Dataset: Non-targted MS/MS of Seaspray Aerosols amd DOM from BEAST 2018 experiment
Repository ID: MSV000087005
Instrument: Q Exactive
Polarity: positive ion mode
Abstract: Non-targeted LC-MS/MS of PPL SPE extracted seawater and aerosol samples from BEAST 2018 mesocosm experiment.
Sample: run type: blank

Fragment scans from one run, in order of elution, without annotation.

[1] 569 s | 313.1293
msms = {
    213.1134: 4.2,
    240.1003: 7.2,
    241.1083: 24.9,
    261.8734: 3.8,
    268.0952: 7.1,
    285.0965: 22.2,
    286.1058: 3.0,
    289.8682: 2.9,
    298.1055: 14.9,
    313.1289: 100.0
}

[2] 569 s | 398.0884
msms = {
    298.0729: 5.7,
    316.0837: 51.7,
    328.0827: 6.0,
    334.0941: 24.9,
    346.0940: 6.4,
    360.0742: 5.0,
    370.0565: 10.6,
    380.3143: 9.4,
    388.0681: 5.0,
    398.0887: 100.0
}

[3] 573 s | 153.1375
msms = {
    79.9960: 1.2,
    89.0014: 14.5,
    98.0066: 6.9,
    100.0137: 1.7,
    101.0104: 4.1,
    112.0171: 11.0,
    117.9586: 4.0,
    135.9692: 2.4,
    140.9744: 1.6,
    153.1376: 100.0
}

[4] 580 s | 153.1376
msms = {
    79.9961: 1.0,
    89.0014: 15.6,
    98.0066: 7.0,
    100.0139: 1.3,
    101.0106: 3.6,
    112.0172: 10.9,
    117.9587: 3.7,
    135.9692: 2.5,
    140.9746: 1.6,
    153.1376: 100.0
}

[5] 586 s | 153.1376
msms = {
    79.9961: 1.2,
    89.0014: 14.2,
    98.0066: 7.1,
    100.0136: 1.6,
    101.0105: 3.9,
    112.0172: 11.8,
    117.9587: 4.0,
    135.9692: 2.4,
    140.9745: 1.7,
    153.1376: 100.0
}

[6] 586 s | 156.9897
msms = {
    92.9476: 12.7,
    97.0643: 2.6,
    110.9581: 4.0,
    115.9634: 100.0,
    116.9711: 2.3,
    126.9549: 2.7,
    133.9739: 45.7,
    139.0675: 12.4,
    141.0469: 4.6,
    156.9898: 12.0
}

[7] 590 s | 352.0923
msms = {
    169.1926: 2.1,
    261.8774: 2.0,
    264.8756: 2.9,
    334.1026: 26.6,
    334.1332: 2.2,
    352.0942: 100.0
}

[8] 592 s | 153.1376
msms = {
    79.9961: 1.0,
    89.0014: 12.8,
    98.0066: 8.1,
    100.0137: 1.8,
    101.0103: 3.6,
    112.0172: 11.0,
    117.9586: 3.8,
    135.9692: 2.3,
    140.9746: 1.5,
    153.1376: 100.0
}

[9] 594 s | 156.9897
msms = {
    92.9476: 17.0,
    110.9580: 2.7,
    115.9633: 100.0,
    133.9738: 47.6,
    139.0675: 18.6,
    141.0474: 5.5,
    144.9658: 2.3,
    156.9896: 17.5
}

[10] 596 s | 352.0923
msms = {
    84.9590: 4.4,
    232.9303: 3.1,
    261.8752: 6.4,
    264.8758: 6.6,
    277.8863: 4.4,
    287.8867: 3.7,
    305.8626: 3.9,
    322.2660: 7.5,
    334.1024: 32.2,
    352.0938: 100.0
}

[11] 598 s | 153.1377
msms = {
    79.9961: 1.1,
    89.0014: 12.1,
    98.0066: 7.2,
    100.0137: 1.3,
    101.0106: 3.8,
    112.0172: 11.7,
    117.9587: 3.6,
    135.9693: 2.2,
    140.9746: 1.5,
    153.1376: 100.0
}

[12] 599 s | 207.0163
msms = {
    115.9634: 100.0,
    116.9712: 7.8,
    121.9748: 4.6,
    123.9541: 6.2,
    124.9549: 16.1,
    133.9738: 47.2,
    142.9654: 5.6,
    156.9899: 16.1,
    165.9910: 10.3,
    184.0004: 20.6
}

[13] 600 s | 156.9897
msms = {
    92.9475: 13.8,
    97.0642: 2.8,
    110.9579: 3.7,
    115.9634: 100.0,
    116.9711: 2.1,
    133.9738: 44.8,
    139.0675: 20.0,
    141.0466: 6.8,
    156.9899: 14.1
}

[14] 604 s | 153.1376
msms = {
    79.9961: 1.1,
    89.0014: 12.9,
    98.0066: 6.4,
    100.0138: 1.6,
    101.0105: 3.6,
    112.0172: 11.8,
    117.9587: 3.5,
    135.9692: 2.3,
    140.9745: 1.5,
    153.1376: 100.0
}

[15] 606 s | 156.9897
msms = {
    92.9476: 11.5,
    97.0644: 2.6,
    110.9582: 3.1,
    115.9634: 100.0,
    116.9715: 3.2,
    133.9738: 43.7,
    139.0676: 21.7,
    141.0467: 6.6,
    156.9898: 16.7
}

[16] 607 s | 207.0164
msms = {
    115.9634: 100.0,
    116.9714: 8.8,
    121.9748: 4.6,
    123.9541: 4.8,
    124.9552: 11.7,
    133.9738: 48.0,
    156.9899: 15.6,
    165.9909: 9.0,
    184.0005: 17.0,
    207.0165: 5.6
}

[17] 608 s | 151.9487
msms = {
    78.9984: 7.1,
    88.0037: 100.0,
    97.0089: 34.3,
    100.0138: 2.7,
    111.0195: 87.8,
    115.9633: 26.0,
    116.9712: 4.7,
    133.9737: 16.7,
    138.9791: 11.0
}

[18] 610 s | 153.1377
msms = {
    79.9960: 1.1,
    89.0014: 13.0,
    98.0066: 5.9,
    100.0135: 1.3,
    101.0105: 3.5,
    112.0172: 11.3,
    117.9587: 3.6,
    135.9693: 2.3,
    140.9745: 1.5,
    153.1376: 100.0
}

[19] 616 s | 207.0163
msms = {
    115.9634: 100.0,
    116.9712: 6.0,
    121.9748: 2.7,
    124.9553: 8.3,
    133.9738: 36.8,
    156.9897: 14.1,
    165.1127: 4.7,
    165.9907: 6.0,
    184.0004: 15.7,
    207.0164: 5.8
}

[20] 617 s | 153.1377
msms = {
    88.0037: 0.9,
    89.0014: 11.8,
    98.0066: 5.3,
    100.0136: 1.4,
    101.0105: 3.1,
    112.0172: 10.9,
    117.9587: 3.2,
    135.9692: 2.1,
    140.9745: 1.4,
    153.1376: 100.0
}

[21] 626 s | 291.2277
msms = {
    79.9186: 3.2,
    90.9759: 3.2,
    121.9569: 4.5,
    121.9659: 4.6,
    141.9580: 3.7,
    239.8924: 10.3,
    249.8772: 7.5,
    267.8875: 20.6,
    291.2273: 100.0
}

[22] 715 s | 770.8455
msms = {
    90.9761: 27.4,
    158.9631: 44.8,
    226.9502: 100.0,
    226.9734: 2.2,
    294.9372: 3.4,
    362.9240: 20.8,
    430.9113: 9.9
}

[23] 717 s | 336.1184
msms = {
    90.9761: 15.3,
    158.9630: 11.1,
    226.9500: 6.5,
    308.0878: 2.8,
    336.1188: 100.0
}

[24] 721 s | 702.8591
msms = {
    90.9761: 36.0,
    158.9631: 49.9,
    226.9502: 100.0,
    294.9367: 6.6,
    362.9242: 20.9,
    430.9112: 5.7
}

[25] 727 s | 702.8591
msms = {
    90.9761: 37.8,
    158.9631: 49.6,
    226.9502: 100.0,
    294.9371: 5.6,
    362.9242: 19.9,
    430.9121: 5.2
}

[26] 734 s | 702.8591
msms = {
    90.9761: 34.5,
    158.9632: 47.2,
    226.9502: 100.0,
    294.9370: 6.5,
    362.9241: 20.2,
    430.9120: 5.6
}

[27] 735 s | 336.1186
msms = {
    90.9761: 15.5,
    158.9631: 10.4,
    226.9500: 5.7,
    308.0879: 3.1,
    336.1187: 100.0
}

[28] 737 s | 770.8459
msms = {
    90.9761: 33.4,
    158.9631: 50.7,
    226.9501: 100.0,
    294.9374: 4.9,
    362.9241: 25.7,
    430.9112: 11.7
}

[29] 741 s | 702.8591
msms = {
    90.9761: 38.3,
    158.9631: 50.7,
    226.9502: 100.0,
    294.9370: 5.7,
    362.9242: 21.5,
    430.9112: 5.4
}

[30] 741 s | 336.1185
msms = {
    90.9761: 18.8,
    91.8645: 0.6,
    158.9631: 12.4,
    226.9501: 8.3,
    308.0875: 2.5,
    336.1187: 100.0
}

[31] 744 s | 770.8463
msms = {
    90.9761: 31.7,
    158.9632: 47.3,
    226.9503: 100.0,
    294.9368: 4.9,
    362.9244: 21.7,
    430.9105: 10.8
}

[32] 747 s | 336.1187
msms = {
    90.9761: 20.8,
    158.9632: 12.6,
    226.9503: 8.1,
    308.0879: 2.9,
    336.1188: 100.0
}

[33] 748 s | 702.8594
msms = {
    90.9761: 37.2,
    91.0568: 18.0,
    158.9632: 51.4,
    226.9502: 100.0,
    299.0590: 8.5,
    301.0574: 7.7,
    356.0684: 8.4,
    357.0661: 10.1,
    362.9244: 20.8,
    430.9111: 6.9
}

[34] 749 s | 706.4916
msms = {
    91.0572: 2.2,
    327.0763: 14.5,
    383.1380: 26.4,
    439.2007: 56.3,
    495.1884: 2.7,
    495.2630: 100.0,
    551.3254: 48.3,
    607.3876: 49.6,
    663.4499: 36.4
}

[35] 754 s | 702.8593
msms = {
    90.9761: 38.6,
    91.0568: 27.2,
    158.9631: 51.6,
    226.9501: 100.0,
    299.0589: 12.9,
    301.0574: 9.7,
    355.0674: 10.3,
    356.0682: 11.1,
    357.0654: 13.7,
    362.9243: 22.9
}

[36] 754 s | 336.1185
msms = {
    90.9761: 23.8,
    91.8676: 0.7,
    158.9631: 14.9,
    226.9501: 8.6,
    308.0880: 3.4,
    336.1186: 100.0
}

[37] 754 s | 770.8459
msms = {
    90.9760: 32.8,
    158.9630: 46.3,
    226.9501: 100.0,
    294.9374: 4.4,
    362.9243: 22.5,
    430.9106: 11.9
}

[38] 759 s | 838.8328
msms = {
    90.9760: 26.1,
    158.9630: 42.2,
    226.9502: 100.0,
    294.9385: 3.5,
    362.9240: 24.3,
    430.9106: 19.7,
    498.9027: 2.0
}

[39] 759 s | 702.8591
msms = {
    90.9761: 37.1,
    91.0567: 2.3,
    158.9630: 50.8,
    226.9501: 100.0,
    294.9368: 4.8,
    362.9240: 21.3,
    430.9098: 6.7
}

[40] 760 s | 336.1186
msms = {
    90.9761: 23.7,
    158.9631: 15.3,
    226.9502: 10.4,
    308.0874: 2.6,
    336.1187: 100.0
}

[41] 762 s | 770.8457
msms = {
    90.9761: 34.9,
    158.9631: 47.7,
    226.9502: 100.0,
    294.9367: 6.1,
    362.9245: 25.6,
    430.9109: 12.8
}

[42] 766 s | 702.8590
msms = {
    90.9761: 34.1,
    158.9632: 49.2,
    226.9502: 100.0,
    294.9370: 6.1,
    362.9240: 20.8,
    430.9110: 5.4
}

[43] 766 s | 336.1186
msms = {
    90.9761: 24.9,
    107.0594: 0.6,
    158.9631: 15.8,
    226.9501: 9.4,
    308.0874: 3.0,
    336.1187: 100.0
}

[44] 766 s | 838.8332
msms = {
    90.9761: 26.6,
    158.9631: 43.0,
    226.9502: 100.0,
    294.9377: 5.3,
    362.9240: 26.9,
    430.9116: 22.1,
    498.8985: 2.5
}

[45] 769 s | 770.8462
msms = {
    90.9761: 33.8,
    158.9632: 48.5,
    226.9502: 100.0,
    294.9370: 5.1,
    362.9241: 23.0,
    430.9113: 10.6
}

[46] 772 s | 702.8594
msms = {
    90.9761: 38.9,
    158.9631: 49.0,
    226.9502: 100.0,
    294.9368: 5.4,
    362.9241: 22.7,
    430.9118: 5.6
}

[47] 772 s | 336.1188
msms = {
    90.9762: 27.3,
    158.9632: 16.0,
    226.9502: 9.8,
    308.0871: 2.7,
    336.1188: 100.0
}

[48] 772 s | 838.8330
msms = {
    90.9761: 25.4,
    158.9631: 40.1,
    226.9273: 2.5,
    226.9502: 100.0,
    226.9732: 2.5,
    294.9364: 5.7,
    362.9242: 22.3,
    430.9111: 19.2,
    498.9012: 2.2
}

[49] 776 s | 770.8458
msms = {
    90.9761: 31.8,
    158.9632: 50.1,
    226.9502: 100.0,
    294.9363: 4.3,
    362.9242: 23.8,
    430.9111: 11.8
}

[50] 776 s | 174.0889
msms = {
    92.0363: 21.8,
    106.0520: 3.7,
    111.0546: 5.5,
    132.0548: 4.5,
    133.0626: 40.6,
    147.0782: 4.2,
    148.9761: 3.3,
    150.9744: 100.0,
    165.0074: 4.8,
    174.0890: 84.2
}

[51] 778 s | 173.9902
msms = {
    92.0363: 21.3,
    106.0519: 4.2,
    111.0546: 5.6,
    132.0547: 3.5,
    133.0626: 41.3,
    147.0780: 3.6,
    148.9763: 4.0,
    150.9744: 100.0,
    165.0074: 5.8,
    173.9902: 19.8
}

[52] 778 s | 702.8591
msms = {
    90.9761: 36.8,
    158.9631: 49.2,
    226.9501: 100.0,
    294.9374: 6.1,
    362.9242: 20.4,
    430.9114: 5.3
}

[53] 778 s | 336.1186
msms = {
    90.9761: 34.2,
    91.8667: 1.0,
    158.9632: 21.2,
    226.9503: 13.0,
    308.0874: 2.5,
    336.1188: 100.0
}

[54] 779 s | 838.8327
msms = {
    90.9761: 28.3,
    158.9631: 39.1,
    226.9270: 2.4,
    226.9502: 100.0,
    226.9733: 2.4,
    294.9365: 5.1,
    362.9242: 25.5,
    430.9113: 21.1,
    498.8989: 2.4
}

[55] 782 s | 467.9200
msms = {
    90.9761: 100.0,
    158.9631: 56.1,
    226.9501: 21.3
}

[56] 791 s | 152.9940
msms = {
    88.0038: 14.9,
    89.0014: 100.0,
    98.0066: 52.5,
    100.0135: 25.7,
    101.0106: 14.4,
    111.9676: 55.2,
    112.0172: 64.1,
    117.9587: 27.8,
    129.9780: 30.3,
    135.9692: 15.9
}

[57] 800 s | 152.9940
msms = {
    88.9518: 20.3,
    89.0014: 100.0,
    98.0066: 56.9,
    100.0137: 23.5,
    101.0104: 15.4,
    111.9676: 94.7,
    112.0172: 54.6,
    117.9587: 26.6,
    129.9781: 46.9,
    135.9692: 14.8
}
